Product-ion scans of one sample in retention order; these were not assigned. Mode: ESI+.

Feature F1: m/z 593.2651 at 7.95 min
323.189 14
449.231 18
521.261 15
522.257 15
547.235 41
547.267 21
548.239 13
548.287 14
549.245 37
550.252 61
551.269 15
564.270 28
565.276 25
575.264 40
577.271 14
578.251 100
579.252 59
580.268 18

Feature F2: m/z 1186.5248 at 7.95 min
233.195 5
317.241 5
386.909 7
423.167 5
434.115 5
549.338 5
563.852 5
592.667 5
593.275 100
594.278 28
594.451 5
595.282 18
597.225 5
609.286 5
651.373 6
706.288 5
1000.135 6
1063.738 6

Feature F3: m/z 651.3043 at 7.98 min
451.166 17
452.217 25
477.183 22
479.207 28
479.298 23
505.228 19
521.366 22
551.235 27
551.323 20
577.284 22
578.280 27
579.259 100
580.264 47
581.270 50
582.285 18
622.317 19
625.295 20
651.314 78

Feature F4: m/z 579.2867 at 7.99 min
222.931 31
292.184 35
443.228 31
449.097 46
451.210 40
452.202 54
453.222 35
463.205 34
465.217 34
466.195 34
481.220 36
501.239 38
521.362 100
535.237 45
538.298 46
552.241 37
553.270 70
554.284 55

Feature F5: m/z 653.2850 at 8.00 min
478.201 25
479.210 10
480.206 11
492.211 13
496.208 10
521.361 25
535.269 16
536.221 15
552.223 10
563.253 11
579.260 100
580.260 63
581.274 17
582.272 15
607.249 18
624.248 11
651.240 10
651.320 23

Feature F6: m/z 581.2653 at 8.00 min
200.955 23
248.150 28
451.173 31
453.230 86
465.191 33
479.206 41
480.217 48
491.209 29
507.237 26
521.359 53
522.360 36
525.236 29
535.237 33
537.279 28
553.239 91
553.279 100
554.283 24
579.247 34

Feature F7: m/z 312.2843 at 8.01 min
97.105 16
125.078 13
137.100 12
170.878 13
173.133 14
175.153 11
183.073 13
185.151 14
219.208 13
224.092 15
230.102 15
239.159 18
249.157 12
253.252 100
254.270 19
268.022 11
270.284 15
310.218 12

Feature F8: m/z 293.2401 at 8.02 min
140.108 36
160.137 100
161.064 33
161.135 99
200.870 36
213.074 33
222.982 52
226.898 38
226.951 50
234.123 41
235.199 35
249.110 40
250.904 43
257.779 51
266.284 70
273.214 72
275.879 35
291.191 58

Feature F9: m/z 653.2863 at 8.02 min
201.893 4
479.206 6
491.195 5
502.894 4
508.244 5
523.184 6
535.260 6
551.225 6
579.260 39
580.264 17
581.269 8
582.275 13
583.275 5
625.266 10
651.308 5
651.344 6
651.441 6
653.296 100

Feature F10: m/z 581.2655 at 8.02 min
310.920 39
377.095 40
424.201 41
451.204 42
451.233 41
453.225 65
454.224 50
466.235 51
479.209 45
481.244 39
522.358 40
526.298 40
535.230 49
548.597 41
553.278 100
554.271 49
579.261 62
579.329 47

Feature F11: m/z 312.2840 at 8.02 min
85.100 9
88.119 10
98.977 9
100.075 8
142.083 8
173.068 9
199.148 8
241.056 7
248.159 7
252.267 7
253.160 8
253.252 100
254.257 27
259.107 9
261.075 8
264.081 7
294.272 10
294.675 9

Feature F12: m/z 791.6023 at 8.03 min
133.086 4
268.980 5
270.982 4
291.197 5
295.140 4
304.927 5
335.148 4
345.113 4
401.949 4
439.356 9
440.369 10
477.244 4
521.358 100
522.365 38
523.368 10
525.344 4
689.803 5
724.842 6

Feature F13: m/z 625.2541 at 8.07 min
226.952 20
363.176 44
412.160 24
451.206 23
465.227 30
466.236 23
492.240 24
493.675 21
503.246 34
504.244 24
521.251 25
537.251 29
538.257 66
539.260 24
549.327 21
565.248 27
566.288 55
623.406 100

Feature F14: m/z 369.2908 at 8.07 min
174.035 58
203.059 74
207.181 60
211.049 55
211.148 54
250.035 54
258.188 77
268.263 68
285.018 80
347.235 65
353.183 100
367.212 69
367.285 65

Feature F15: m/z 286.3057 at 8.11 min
102.090 13
125.100 15
125.133 16
135.114 15
211.067 15
220.938 13
225.144 15
225.221 45
226.221 13
227.237 15
242.167 19
243.233 100
244.237 47
256.939 14
262.250 15
263.253 14
265.172 18
269.304 13

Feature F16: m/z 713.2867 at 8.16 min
160.035 33
187.057 30
212.153 30
226.956 45
252.107 30
290.108 36
367.907 34
443.366 38
461.232 33
503.233 31
537.198 30
551.075 30
611.227 39
633.308 38
634.324 36
639.261 100
640.260 66
711.435 52

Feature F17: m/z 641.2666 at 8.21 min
254.927 8
289.148 6
289.216 8
312.061 7
313.169 6
320.214 6
442.309 7
461.233 9
488.258 8
501.358 6
525.190 11
534.292 7
561.284 8
562.295 9
614.250 7
639.404 36
639.467 11
641.276 100

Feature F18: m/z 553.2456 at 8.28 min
169.100 48
204.102 50
213.163 53
226.952 100
283.187 61
329.922 57
419.193 82
425.903 50
435.818 49
448.819 51
471.942 57
513.375 52
528.973 68
534.549 50
539.437 56
540.016 59
551.269 74
551.336 72

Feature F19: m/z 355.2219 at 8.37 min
123.116 62
127.098 82
152.059 66
162.020 94
169.044 82
173.078 75
187.055 58
227.958 65
268.084 72
288.914 80
295.195 62
313.286 71
325.210 65
331.069 65
331.308 75
333.307 66
335.297 66
353.178 100

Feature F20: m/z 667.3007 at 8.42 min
179.998 25
197.133 26
205.084 26
266.109 25
279.141 30
458.214 39
460.223 47
519.233 45
559.276 32
561.286 44
562.260 31
593.266 53
594.294 37
606.311 31
621.286 27
633.312 70
634.309 100
635.312 34

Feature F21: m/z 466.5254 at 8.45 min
175.076 68
217.156 70
226.083 59
237.072 85
253.195 70
267.189 100
278.154 61
334.197 71
334.306 55
399.221 64
422.307 52
427.287 64
462.112 52
463.271 83
464.799 71

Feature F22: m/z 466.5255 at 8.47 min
123.087 64
148.124 63
153.129 58
179.105 57
217.068 57
226.101 57
236.128 60
241.096 67
351.192 60
363.776 75
373.208 68
393.857 65
394.204 100
413.090 60
463.289 58
463.781 93
464.296 86
464.537 63

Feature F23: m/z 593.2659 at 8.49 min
226.949 42
266.015 24
311.260 22
388.843 33
463.238 28
474.245 24
491.206 41
505.227 33
533.256 100
545.252 39
546.254 36
547.238 46
548.234 60
560.277 29
561.280 34
562.365 35
576.263 22
590.469 27

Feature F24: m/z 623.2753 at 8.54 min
357.415 5
390.456 6
491.246 5
493.250 8
503.252 6
515.245 14
531.242 19
545.245 7
549.251 22
550.242 8
551.254 5
559.236 11
559.432 5
573.348 7
591.258 7
592.254 11
620.378 6
623.282 100

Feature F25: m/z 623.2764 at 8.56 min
120.054 29
186.013 32
226.949 27
269.121 27
293.989 29
315.163 29
420.891 27
476.216 33
477.213 27
515.236 28
531.235 63
548.806 29
549.257 100
550.241 29
553.348 31
557.297 42
580.994 27
591.255 28

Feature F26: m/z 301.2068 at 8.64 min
97.099 11
99.082 18
148.827 13
177.113 11
177.924 10
184.886 11
187.193 10
221.202 10
231.096 10
238.225 10
239.230 21
240.241 14
241.248 10
249.865 11
257.250 56
258.252 100
259.252 25
276.262 22

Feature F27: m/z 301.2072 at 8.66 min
89.061 4
103.079 4
117.070 4
117.094 5
123.113 7
135.114 6
138.136 4
160.145 4
200.861 4
203.181 4
239.237 9
240.239 21
241.241 8
257.248 41
258.251 100
259.250 15
276.258 9
298.280 6

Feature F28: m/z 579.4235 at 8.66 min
149.101 2
167.059 2
248.062 2
252.119 2
265.142 4
266.063 2
293.202 2
301.211 100
302.214 23
302.256 3
303.218 2
310.207 3
325.189 2
342.240 2
576.373 3
577.367 3
577.410 3
577.736 3

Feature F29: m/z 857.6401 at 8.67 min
175.095 7
226.041 6
259.123 7
262.143 6
301.211 100
302.214 17
303.220 10
333.223 8
358.115 6
380.293 7
426.292 7
441.201 7
558.429 6
579.455 6
580.346 6
605.394 6
855.494 7
857.648 32

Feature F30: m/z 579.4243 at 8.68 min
151.077 3
152.081 3
232.153 3
233.131 3
239.236 3
299.160 3
301.212 100
302.213 24
302.280 3
303.213 5
305.069 3
307.187 5
576.346 5
576.394 6
577.351 4
577.385 5
577.402 5
579.432 99

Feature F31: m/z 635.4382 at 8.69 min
138.030 13
139.036 14
211.062 12
295.195 56
301.206 17
313.204 32
331.217 21
349.235 27
351.183 14
379.205 16
421.256 16
551.435 24
552.432 24
561.378 24
562.379 12
575.263 17
633.434 27
635.447 100

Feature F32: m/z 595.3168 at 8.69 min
295.194 100
301.210 73
302.201 25
313.204 60
315.188 27
331.211 35
421.195 34
479.249 33
509.267 30
537.286 69
538.279 35
551.434 31
552.453 24
566.291 29
567.287 48
567.329 47
568.334 46
593.274 29

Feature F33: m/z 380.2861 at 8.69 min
113.056 32
131.087 44
133.098 29
144.099 26
159.119 26
161.132 31
198.160 26
229.170 29
279.216 35
293.108 30
295.194 90
296.202 81
301.160 32
301.214 42
313.205 100
314.195 26
331.220 45
335.220 32

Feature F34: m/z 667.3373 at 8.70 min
147.115 22
251.093 21
289.213 21
297.088 21
373.210 29
392.224 22
517.227 22
535.271 22
537.287 31
549.291 28
563.265 32
593.311 100
594.315 58
595.322 38
609.306 25
663.438 23
665.292 28
665.468 30

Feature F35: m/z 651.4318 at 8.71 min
119.090 37
309.206 41
310.159 35
313.173 39
323.186 46
329.180 41
363.174 100
365.224 46
397.215 38
419.244 60
445.238 38
479.295 60
602.420 50
603.432 56
607.424 59
608.426 49
625.432 53
649.426 66

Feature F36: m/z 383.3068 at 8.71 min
130.064 23
131.096 22
151.145 24
265.143 25
283.264 24
286.115 21
291.224 24
295.195 100
295.253 27
296.206 33
302.215 25
313.208 37
327.234 27
344.216 24
344.312 27
358.142 27
380.298 22
381.332 23

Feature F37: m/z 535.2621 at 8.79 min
285.283 5
385.688 5
419.229 8
433.199 7
435.250 19
436.253 7
447.220 11
448.223 7
461.235 7
462.236 6
479.247 5
491.334 5
506.222 6
507.272 15
508.281 9
520.260 5
533.337 7
535.268 100

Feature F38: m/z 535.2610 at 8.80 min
420.226 20
433.200 33
434.248 28
435.258 85
436.251 20
447.219 54
448.223 26
461.223 38
463.286 20
502.318 18
506.229 21
507.235 25
507.278 100
508.274 76
508.353 18
520.250 21
532.411 27
533.353 22

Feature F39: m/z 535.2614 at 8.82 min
226.952 3
265.961 2
433.200 2
434.247 3
435.254 10
447.213 10
448.222 4
461.225 2
462.238 3
464.278 3
506.232 6
507.275 10
508.278 4
509.285 2
518.418 2
520.241 2
533.259 3
535.269 100

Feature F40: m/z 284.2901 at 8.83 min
123.122 6
135.117 6
149.131 7
157.120 6
163.177 5
167.139 3
168.069 4
179.145 5
200.861 4
228.234 5
242.247 4
243.230 4
247.247 5
265.244 5
268.305 5
284.294 100

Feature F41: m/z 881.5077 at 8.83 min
109.067 40
167.105 29
226.947 32
249.113 33
309.173 29
392.851 31
437.189 31
460.847 37
493.157 33
521.095 34
595.344 78
673.899 31
697.378 100
698.376 31
706.467 30
729.134 31
779.460 96
780.436 30

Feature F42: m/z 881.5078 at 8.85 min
226.961 2
309.165 4
310.163 1
411.195 1
412.204 1
493.274 3
494.268 2
595.343 7
596.342 3
597.361 1
678.406 1
697.376 5
698.378 2
705.432 1
779.455 9
780.453 2
781.453 2
881.520 100

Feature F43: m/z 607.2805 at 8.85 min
197.980 20
321.201 35
327.224 36
354.845 21
431.171 19
434.209 20
447.215 47
452.277 25
460.221 37
462.249 22
533.253 100
534.255 44
535.269 94
536.266 38
536.313 24
550.258 20
580.296 20
591.285 35

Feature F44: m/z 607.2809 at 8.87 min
146.072 28
267.119 38
271.109 29
288.925 29
380.165 29
391.998 29
446.206 28
459.228 29
460.218 65
506.241 29
521.227 29
532.038 44
533.253 100
534.260 63
535.261 43
535.307 29
550.254 37
605.415 33

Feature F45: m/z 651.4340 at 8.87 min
162.104 13
263.139 8
268.093 9
313.187 9
322.142 9
335.153 12
364.222 8
366.898 8
377.194 11
423.246 10
475.266 11
484.956 8
531.333 13
549.346 10
562.259 8
649.426 12
649.463 11
651.442 100

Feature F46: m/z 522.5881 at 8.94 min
155.180 5
226.955 6
230.054 5
254.282 5
261.222 4
285.233 4
301.212 6
333.266 6
335.140 5
387.171 4
405.856 6
455.284 4
455.755 8
519.829 7
520.278 5
520.310 5
520.646 4
522.596 100

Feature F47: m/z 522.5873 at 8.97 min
154.172 6
184.888 9
195.107 5
226.953 6
257.175 6
259.953 5
284.078 5
298.170 6
320.864 10
369.056 5
375.820 6
404.655 6
502.505 6
519.375 5
520.301 6
520.342 5
520.572 6
522.594 100

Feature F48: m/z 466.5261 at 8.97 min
107.085 75
156.041 90
158.964 67
168.038 60
199.094 65
216.254 75
243.292 60
249.066 70
329.166 60
351.857 67
354.081 72
383.245 77
463.289 98
463.775 100
464.283 73
464.296 98

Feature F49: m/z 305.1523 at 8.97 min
126.827 46
149.024 49
159.117 61
201.087 71
237.927 46
259.139 44
295.187 45
303.109 100

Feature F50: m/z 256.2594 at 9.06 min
101.005 64
105.013 53
139.981 54
141.126 49
146.055 51
177.163 42
183.144 59
184.913 60
185.894 59
186.182 52
190.000 45
212.118 49
215.891 60
238.169 45
238.252 100
239.260 58
254.127 44
254.167 52

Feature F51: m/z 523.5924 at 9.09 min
90.974 65
139.043 55
158.961 62
180.990 63
185.100 77
185.891 66
239.920 54
253.068 52
273.093 59
347.881 54
388.869 49
392.879 62
433.158 55
465.327 59
520.316 52
520.451 52
521.291 62
521.340 100

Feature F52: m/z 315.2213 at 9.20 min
82.952 32
173.154 28
178.993 30
212.022 25
230.011 27
237.172 27
240.142 26
245.947 32
247.169 24
272.265 37
273.155 26
273.204 30
290.284 24
295.225 24
313.135 24
313.207 100
313.325 36

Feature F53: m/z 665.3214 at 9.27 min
226.955 12
283.260 10
473.236 10
516.252 12
545.252 11
561.282 100
562.285 39
572.262 12
574.297 18
575.296 19
589.277 91
590.284 49
591.293 40
592.291 27
593.298 13
601.278 39
662.452 11
663.457 10

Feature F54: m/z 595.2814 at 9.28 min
244.162 9
394.217 9
421.238 13
466.233 9
476.219 11
477.222 24
478.231 17
478.270 14
491.237 9
503.246 10
504.252 10
505.279 10
523.303 23
524.299 13
549.284 23
577.277 15
578.291 11
595.286 100

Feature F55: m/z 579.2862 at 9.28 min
217.203 25
235.138 17
238.148 18
433.239 32
434.241 20
460.222 39
461.232 20
463.212 27
490.222 20
523.305 35
533.246 22
549.281 25
551.282 19
553.310 20
561.286 100
562.283 52
575.386 20
576.390 29

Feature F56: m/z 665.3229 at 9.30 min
433.237 4
461.232 10
487.213 6
515.244 5
561.287 74
562.287 31
563.290 6
573.249 4
574.292 4
575.300 15
576.300 4
589.281 100
590.284 52
591.294 37
592.297 11
601.279 21
602.282 9
648.319 5

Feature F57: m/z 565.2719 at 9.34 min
158.960 7
189.137 9
226.950 13
362.926 6
409.233 7
430.918 9
435.212 5
449.206 7
464.215 6
510.252 5
519.233 6
522.320 8
537.247 10
537.282 14
538.288 7
563.259 5
563.400 6
565.280 100

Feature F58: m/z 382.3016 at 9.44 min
131.085 5
135.119 6
147.120 4
157.107 5
169.113 5
188.104 5
189.145 7
189.164 5
193.196 5
243.943 4
297.232 6
326.333 5
334.371 5
355.340 5
365.322 9
379.250 4
380.196 4
382.306 100

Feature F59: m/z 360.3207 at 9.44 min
105.070 18
106.071 3
122.098 5
149.026 7
158.964 8
164.890 4
187.057 3
196.114 3
226.955 7
231.953 4
257.114 4
279.045 5
315.194 4
328.263 3
341.142 3
341.201 4
345.882 6
360.325 100

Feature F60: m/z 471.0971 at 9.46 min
113.964 33
116.053 35
118.050 33
128.140 59
133.086 35
172.118 88
173.117 39
226.947 53
265.963 68
268.021 68
286.035 45
318.191 38
397.155 38
433.091 39
468.544 41
468.794 71
469.290 100
469.550 34

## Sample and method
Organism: Cyanobacteria
Mass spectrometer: maXis
Study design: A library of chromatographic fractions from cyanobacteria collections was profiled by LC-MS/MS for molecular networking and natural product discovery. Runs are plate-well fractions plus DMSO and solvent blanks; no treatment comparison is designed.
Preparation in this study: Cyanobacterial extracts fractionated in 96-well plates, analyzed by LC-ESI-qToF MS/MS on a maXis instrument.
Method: LC-ESI-qToF MS/MS, maXis
Study: Cyanobacteria
